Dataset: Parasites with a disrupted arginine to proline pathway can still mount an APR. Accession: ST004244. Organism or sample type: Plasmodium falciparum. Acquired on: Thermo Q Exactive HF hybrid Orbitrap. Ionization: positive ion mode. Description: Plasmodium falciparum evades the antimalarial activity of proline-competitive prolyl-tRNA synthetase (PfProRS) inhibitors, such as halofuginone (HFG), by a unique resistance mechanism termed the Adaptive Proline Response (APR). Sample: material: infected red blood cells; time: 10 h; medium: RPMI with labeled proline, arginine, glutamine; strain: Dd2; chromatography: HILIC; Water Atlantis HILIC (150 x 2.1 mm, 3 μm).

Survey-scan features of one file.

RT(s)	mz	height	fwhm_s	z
336	791.539	4.2e5	3	-
336	174.038	5.9e5	2	-
337	153.053	7.0e5	2	1
337	792.552	1.7e6	4	1
337	790.536	8.5e5	4	-
337	344.227	7.7e5	5	1
337	102.128	3.7e5	2	-
337	794.567	2.0e6	3	1
337	158.027	2.0e6	2	-
337	174.038	7.7e5	1	1
337	796.584	4.6e5	3	1
337	197.173	4.1e5	1	-
338	141.000	7.5e5	3	-
338	174.038	1.0e6	2	-
338	118.065	7.9e5	4	-
338	730.573	7.7e5	3	1
338	728.557	6.5e5	3	1
338	762.504	4.9e5	3	1
338	742.526	9.5e5	1	-
338	754.572	7.2e5	4	1
338	172.133	6.7e5	1	-
338	754.536	4.9e5	3	1
339	726.542	6.2e5	3	1
340	702.541	9.0e5	3	1
340	118.065	7.9e5	2	-
340	141.000	7.2e5	4	-
340	172.133	5.5e5	2	-
341	74.096	5.1e5	1	-
341	136.062	1.9e6	4	1
341	100.075	2.2e6	2	-
342	163.133	3.5e5	3	-
342	732.552	9.6e5	4	1
342	730.536	6.1e5	4	1
342	79.836	5.0e5	1	-
343	118.065	7.1e5	3	-
343	79.836	6.7e5	3	-
343	577.518	4.8e5	4	1
343	79.836	4.1e5	3	-
343	79.612	3.7e5	4	-
344	158.027	2.0e6	4	-
344	141.000	6.8e5	3	-
344	172.133	5.3e5	1	-
344	704.521	1.3e6	3	1
344	702.505	4.2e5	4	-
346	688.489	1.0e6	3	1
346	368.424	4.5e5	4	1
346	158.027	2.0e6	5	-
346	196.169	2.8e6	2	-
346	100.075	2.8e6	4	-
346	692.521	6.4e5	3	1
346	686.473	5.6e5	3	1
347	339.288	1.1e6	4	1
347	172.133	6.0e5	3	-
347	100.075	2.5e6	1	-
347	662.474	6.0e5	3	1
348	124.087	2.4e6	9	-
348	788.541	2.3e6	4	1
348	790.557	1.3e6	5	1
348	786.526	1.0e6	4	1
348	358.367	7.5e5	4	1
348	784.510	4.5e5	6	1
348	196.169	3.0e6	3	-
349	163.133	3.8e5	8	-
349	172.133	6.6e5	4	-
350	100.075	2.7e6	2	-
350	732.552	1.5e6	3	1
350	762.526	1.0e6	4	1
350	760.510	4.2e5	4	1
351	730.537	4.2e5	4	1
351	330.336	5.1e5	5	-
351	258.278	4.9e5	7	1
352	158.027	2.0e6	3	-
352	216.085	1.1e6	3	1
352	316.320	3.4e6	4	1
352	388.253	5.0e5	5	-
352	196.169	2.9e6	1	-
352	100.075	2.9e6	2	-
352	302.304	1.6e6	7	1
352	279.093	1.0e6	4	-
352	172.133	7.8e5	7	-
352	312.362	6.1e5	7	1
352	244.263	4.1e5	4	1
353	216.085	1.1e6	5	-
354	158.027	2.2e6	2	-
354	141.000	8.5e5	13	-
355	304.284	6.0e5	17	-
355	272.258	5.8e5	6	-
355	118.065	7.5e5	9	-
355	300.289	4.3e5	3	1
355	112.050	3.7e5	3	-
356	330.299	7.3e5	7	1
356	194.154	3.5e5	86	-
356	130.159	4.6e5	1	-
356	118.065	7.6e5	2	-
356	158.027	1.9e6	3	-
357	100.075	3.1e6	5	-
357	279.092	9.9e5	50	-
358	100.075	2.8e6	1	-
358	231.170	3.7e5	5	1
358	100.075	3.0e6	3	-
